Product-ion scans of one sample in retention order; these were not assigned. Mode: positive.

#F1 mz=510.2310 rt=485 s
++++, above 60% of base peak: 122.097,184.887,413.271,508.349
+++, 25-60%: 107.092,117.057,131.068,175.131,180.890,204.141,313.163,353.177,471.321,507.331

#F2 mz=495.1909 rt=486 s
++++, above 60% of base peak: 139.077,173.109,231.134,235.139,244.860,271.112,285.816,359.284,363.101,369.110,469.253,493.223,493.321
+++, 25-60%: 125.006

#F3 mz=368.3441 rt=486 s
++++, above 60% of base peak: 324.327
+++, 25-60%: 178.226,184.027,186.886,202.147,237.105,241.276,253.081,300.723,350.217,366.229,366.300
++, 5-25%: 346.300

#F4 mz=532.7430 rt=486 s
++++, above 60% of base peak: 495.302
+++, 25-60%: 143.016,145.023,161.028,178.069,214.011,224.836,285.083,318.795,332.140,369.210,426.794,486.815,495.366

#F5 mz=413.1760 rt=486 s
++++, above 60% of base peak: 189.016,301.143
+++, 25-60%: 273.970,302.142
++, 5-25%: 159.961,171.006,173.997,207.021,209.087,210.029,237.121,248.988,281.165,343.121

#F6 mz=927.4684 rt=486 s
++++, above 60% of base peak: 537.393
+++, 25-60%: 538.397
++, 5-25%: 413.264,539.394
+, below 5%: 540.396

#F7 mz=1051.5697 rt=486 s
++++, above 60% of base peak: 537.394
+++, 25-60%: 538.397
++, 5-25%: 539.393
+, below 5%: 540.402

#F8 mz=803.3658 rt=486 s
++++, above 60% of base peak: 413.265
+++, 25-60%: 301.140,414.268
++, 5-25%: 189.018,302.143
+, below 5%: 129.988,171.007,213.249,413.203,415.275,417.203,429.409,800.504,801.499

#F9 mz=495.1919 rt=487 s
++++, above 60% of base peak: 116.047,155.106,158.961,163.139,273.868,275.035,295.250,304.257,318.781,327.078,335.135,350.195,386.040,484.885

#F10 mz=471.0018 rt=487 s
++++, above 60% of base peak: 116.052,172.114
++, 5-25%: 115.955,117.053,132.079,139.143,155.026,162.202,248.091,249.063,266.794,360.213,361.178,361.203

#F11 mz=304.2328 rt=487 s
++++, above 60% of base peak: 212.236
++, 5-25%: 98.978,106.071,143.000,144.940,212.161,213.236,214.069,214.748,214.982,245.019,272.106,289.140,290.180

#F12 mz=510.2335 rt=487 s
++++, above 60% of base peak: 141.169,184.889,428.235
+++, 25-60%: 122.096,133.030,333.196,372.168,375.199,414.286,428.321,467.356,468.293,471.088,508.334

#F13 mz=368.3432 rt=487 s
++++, above 60% of base peak: 97.098,101.054,127.037,184.889,208.208,266.973,268.264,282.264,299.075
+++, 25-60%: 269.250,307.763,310.159,324.319,330.307

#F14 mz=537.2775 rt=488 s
++++, above 60% of base peak: 369.207
+++, 25-60%: 173.093,257.188,269.845,296.842,360.213,377.137,413.031,431.495,472.069,480.403,495.291,534.869,535.309

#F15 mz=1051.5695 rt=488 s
++++, above 60% of base peak: 537.393
+++, 25-60%: 538.397
++, 5-25%: 539.397

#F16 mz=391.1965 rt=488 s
++++, above 60% of base peak: 149.023
++, 5-25%: 94.980,109.844,121.026,143.129,148.976,150.023,151.026,185.887,225.042,226.953,279.153,344.210,352.676

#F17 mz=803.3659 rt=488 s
++++, above 60% of base peak: 413.264
+++, 25-60%: 189.015,226.950,414.269,537.393
++, 5-25%: 146.981,175.945,212.845,282.080,358.199,413.330,570.413,650.491,801.496

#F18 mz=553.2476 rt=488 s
++++, above 60% of base peak: 184.892,550.628,551.637
+++, 25-60%: 156.079,172.115,236.925,281.045,298.341,302.222,488.322,522.805,537.773,550.694,551.358

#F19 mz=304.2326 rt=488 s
++++, above 60% of base peak: 212.235
+++, 25-60%: 213.240,235.124,246.179
++, 5-25%: 192.061

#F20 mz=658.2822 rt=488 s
++++, above 60% of base peak: 228.141,246.156,274.142,292.156,599.414
+++, 25-60%: 107.969,184.854,189.135,228.091,273.914,374.153,413.901,486.281,656.464

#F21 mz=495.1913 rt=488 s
++++, above 60% of base peak: 119.033,121.105,158.961,184.889,188.066,225.074,241.951,269.819,285.019,289.899,291.093,446.203,492.818,493.299

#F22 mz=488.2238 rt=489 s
++++, above 60% of base peak: 145.098,147.044,177.101,321.155,324.043,336.806,471.230,485.380
+++, 25-60%: 219.113,233.108,349.097,423.229,431.300,486.386

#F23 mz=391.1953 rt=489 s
++++, above 60% of base peak: 149.023
++, 5-25%: 96.910,101.050,121.011,121.037,148.905,167.035,226.950,228.915,236.276,253.030,279.156,279.186,376.264

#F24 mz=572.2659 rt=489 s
++++, above 60% of base peak: 202.123,460.262,512.372
+++, 25-60%: 175.110,220.129,248.126,266.137,288.120,317.172,400.240,461.276
++, 5-25%: 203.105,230.115,346.795

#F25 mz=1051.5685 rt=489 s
++++, above 60% of base peak: 537.394
+++, 25-60%: 538.396
++, 5-25%: 539.396
+, below 5%: 226.950,369.215,540.401,541.423,573.411

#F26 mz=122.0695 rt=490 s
++++, above 60% of base peak: 106.065,107.072
+++, 25-60%: 108.081

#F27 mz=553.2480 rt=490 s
++++, above 60% of base peak: 550.626
+++, 25-60%: 200.944,248.125,299.344,391.270,551.356,551.627
++, 5-25%: 158.956,244.919,252.891,257.102,400.771,465.240,550.708

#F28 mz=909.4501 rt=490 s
++++, above 60% of base peak: 537.391
+++, 25-60%: 226.946,399.220,538.391,539.393,540.404
++, 5-25%: 245.128,281.175,294.174,301.127,381.295,418.269,477.333,698.264

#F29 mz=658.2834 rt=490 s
++++, above 60% of base peak: 146.073,147.077,215.066,224.135,248.163,267.265,295.110,329.252,334.159,486.285,546.302,598.407
+++, 25-60%: 129.990,157.105

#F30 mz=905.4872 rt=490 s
++++, above 60% of base peak: 537.393
++, 5-25%: 102.960,133.085,294.935,330.767,343.700,371.101,371.164,391.275,538.396,540.444,714.955,902.609,903.652

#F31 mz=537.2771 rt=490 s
++++, above 60% of base peak: 207.135,226.953,232.983,242.896,282.278,283.027,297.175,357.145,371.216,391.341,498.419,534.750,534.833,535.611

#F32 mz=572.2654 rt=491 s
++++, above 60% of base peak: 248.127,266.139,400.246,401.254,460.262,512.364
+++, 25-60%: 147.118,175.108,202.122,203.130,230.115,348.140,461.269,513.379

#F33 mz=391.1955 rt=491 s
++++, above 60% of base peak: 149.021
+++, 25-60%: 181.061,207.038,298.343
++, 5-25%: 121.031,137.005,164.091,197.970,206.955,243.756,389.257

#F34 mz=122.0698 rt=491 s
++++, above 60% of base peak: 106.066
+++, 25-60%: 107.069
++, 5-25%: 103.956,107.102,108.076,120.077

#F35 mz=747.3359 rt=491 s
++++, above 60% of base peak: 251.090
+++, 25-60%: 205.085
++, 5-25%: 188.143,199.134,206.057,209.102,219.134,265.965,347.255,379.220,648.417,687.487,706.202,745.513

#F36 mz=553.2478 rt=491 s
++++, above 60% of base peak: 550.627
+++, 25-60%: 96.017,133.083,135.007,137.054,221.145,296.324,298.352,299.371,315.184,511.320,551.350,551.526,551.639

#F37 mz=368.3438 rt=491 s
++++, above 60% of base peak: 120.998,144.995,215.934,249.041,323.141,325.331
+++, 25-60%: 202.119,297.360,328.184,364.909
++, 5-25%: 184.884

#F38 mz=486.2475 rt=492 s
++++, above 60% of base peak: 374.229
+++, 25-60%: 152.930,262.108,443.324
++, 5-25%: 144.995,167.066,179.904,208.142,246.829,252.040,375.229,377.234,378.235,470.311

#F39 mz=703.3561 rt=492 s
++++, above 60% of base peak: 479.256,591.389,592.384
+++, 25-60%: 226.956,349.127,425.316,461.252,537.388,593.385,594.611,647.483,669.459,682.083
++, 5-25%: 158.966

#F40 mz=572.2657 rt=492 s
++++, above 60% of base peak: 195.013,230.116,248.094,267.148,280.052,348.135,359.255,374.687,399.302,457.247,460.250,486.337,570.308,570.367

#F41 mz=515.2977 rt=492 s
++++, above 60% of base peak: 143.017,363.788,513.460
+++, 25-60%: 106.040,107.081,115.023,121.066,172.859,174.165,224.877,237.222,243.020,369.814,477.794

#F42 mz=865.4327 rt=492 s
++++, above 60% of base peak: 184.887,226.955,252.885,300.167,862.579,863.586
+++, 25-60%: 219.210,245.087,247.101,255.938,268.944,293.108,344.132,809.075

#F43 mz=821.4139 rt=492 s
++++, above 60% of base peak: 158.966,185.884,269.868,270.977,360.217,437.252,475.309,707.197,712.286,721.805,783.072,791.784,808.503,819.582

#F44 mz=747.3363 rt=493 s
++++, above 60% of base peak: 205.086,251.093
+++, 25-60%: 252.098,259.152,275.095,351.123,405.161,463.249,515.333,635.377,658.664,687.466,745.535
++, 5-25%: 584.151

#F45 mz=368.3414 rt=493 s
++++, above 60% of base peak: 140.050,141.145,142.955,162.055,199.047,258.022,325.338,353.937,366.168
+++, 25-60%: 261.138,270.097,301.697,324.319,325.194

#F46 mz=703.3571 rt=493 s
++++, above 60% of base peak: 591.381
+++, 25-60%: 226.955,461.245,479.259,480.265,517.305,592.388
++, 5-25%: 158.962,161.023,367.136,535.321,648.449,699.964,701.496

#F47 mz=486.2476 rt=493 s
++++, above 60% of base peak: 129.988,132.987,197.978,221.041,258.809,374.227
+++, 25-60%: 184.979,258.178,274.801,295.086,301.870,450.252,467.367,484.368

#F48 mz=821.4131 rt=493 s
++++, above 60% of base peak: 158.963,313.205
+++, 25-60%: 95.939,103.931,174.100,216.918,265.952,277.918,306.883,329.288,645.501,726.641,726.791,734.457

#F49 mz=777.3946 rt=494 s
++++, above 60% of base peak: 775.529
+++, 25-60%: 218.054,221.076,382.178,551.286,663.401
++, 5-25%: 232.082,267.084,341.166,466.228,521.418,537.390,549.345,569.377

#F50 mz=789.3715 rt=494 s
++++, above 60% of base peak: 279.086
+++, 25-60%: 181.973,189.095,205.086,206.082,208.038,233.077,251.092,261.069,280.092,297.093,617.423,618.396,787.579

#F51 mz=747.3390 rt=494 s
++++, above 60% of base peak: 177.088,205.081,233.079,251.089,575.351,745.521,745.562
+++, 25-60%: 159.077,206.091,463.229,577.503,635.458,687.461,744.535

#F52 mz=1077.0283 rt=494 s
++++, above 60% of base peak: 281.047,285.004,341.024,399.043
+++, 25-60%: 135.005,197.080,212.973,236.089,325.729,355.073,361.024,420.217,431.091,884.613

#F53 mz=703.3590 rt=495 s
++++, above 60% of base peak: 479.258,591.386
++, 5-25%: 158.962,226.954,336.927,367.132,406.197,461.255,480.256,483.239,592.383,647.446,658.490,699.707

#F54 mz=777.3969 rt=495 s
++++, above 60% of base peak: 775.531
+++, 25-60%: 267.085,285.102,663.384
++, 5-25%: 193.086,219.178,221.080,222.077,227.196,468.676,552.287,663.424,664.402,774.117

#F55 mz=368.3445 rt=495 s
++++, above 60% of base peak: 97.102,150.030,184.887,366.206
+++, 25-60%: 124.038,155.830,299.065,324.319,325.327
++, 5-25%: 326.168,330.792,364.890

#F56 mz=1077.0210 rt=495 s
++++, above 60% of base peak: 225.044,356.075,357.063,359.021,429.102
+++, 25-60%: 135.116,158.961,185.003,300.053,300.058,342.017,358.094,430.087,1074.240

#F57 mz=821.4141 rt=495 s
++++, above 60% of base peak: 199.137,216.924,221.077,243.952,381.307,431.193,485.398,819.584
+++, 25-60%: 158.966,270.971,445.821,464.901,477.324,818.567

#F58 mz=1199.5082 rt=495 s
++++, above 60% of base peak: 219.175,224.087,236.956,416.180,463.880,495.837,542.148,676.355,901.607,921.611,922.135
+++, 25-60%: 243.939,670.181,786.378

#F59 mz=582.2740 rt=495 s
++++, above 60% of base peak: 158.963,184.889,197.075,242.852,282.288,313.279,365.228,476.442,541.000,548.851,576.050,579.373,579.657,580.338

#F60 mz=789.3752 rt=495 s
++++, above 60% of base peak: 233.074,279.085,297.094,618.392,787.550
+++, 25-60%: 172.118,179.008,187.077,189.095,205.090,233.085,235.106,251.089,251.220

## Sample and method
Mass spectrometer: maXis
Method: Bruker maXis qTOF, C18, positive ESI, data-dependent MS/MS
Material: 5-(3-Furan-2-yl-acryloyl)-2,2-dimethyl-4,6-dioxo-cyclohexanecarboxylic acid methyl ester
Extract: methanol
Run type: standard
Dataset: Pretwick Phytochemical Library (NIH)
